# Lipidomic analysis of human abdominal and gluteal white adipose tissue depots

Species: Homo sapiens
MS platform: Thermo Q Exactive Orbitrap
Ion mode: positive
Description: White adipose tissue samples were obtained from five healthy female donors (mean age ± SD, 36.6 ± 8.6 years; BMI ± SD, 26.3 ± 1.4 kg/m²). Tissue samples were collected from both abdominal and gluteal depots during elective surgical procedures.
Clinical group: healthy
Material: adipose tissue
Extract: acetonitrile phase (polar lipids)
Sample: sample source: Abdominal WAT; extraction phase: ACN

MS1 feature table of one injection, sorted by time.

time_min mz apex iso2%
6.50 499.305 7.2e4 -
6.50 765.374 6.2e4 -
6.50 353.269 6.1e4 -
6.50 557.347 5.2e4 -
6.55 583.303 5.4e5 -
6.55 433.198 3.9e5 -
6.55 319.227 3.9e5 -
6.55 656.392 3.7e5 -
6.55 386.400 1.4e5 -
6.55 756.555 6.3e4 -
6.55 432.333 5.9e4 -
6.55 315.254 5.6e4 -
6.55 252.998 4.5e4 -
6.59 774.566 6.1e5 -
6.59 520.356 6.0e5 -
6.59 596.511 3.7e5 -
6.59 557.414 4.8e4 -
6.64 293.175 5.8e4 -
6.68 467.351 3.6e5 -
6.68 427.358 3.0e5 -
6.68 796.550 1.2e5 -
6.68 513.389 7.0e4 -
6.68 391.830 5.4e4 -
6.68 299.222 5.3e4 -
6.68 298.246 5.3e4 -
6.73 939.552 4.9e5 -
6.73 946.654 4.2e5 -
6.73 818.593 3.9e5 -
6.73 552.485 3.4e5 -
6.73 512.386 1.2e5 -
6.73 495.891 8.6e4 -
6.73 363.311 5.4e4 -
6.73 287.149 5.3e4 -
6.77 775.570 3.0e5 -
6.77 494.831 9.9e4 -
6.77 561.365 6.4e4 -
6.81 409.311 4.9e5 -
6.81 478.391 4.6e5 -
6.81 300.896 3.0e5 -
6.81 936.524 2.8e5 -
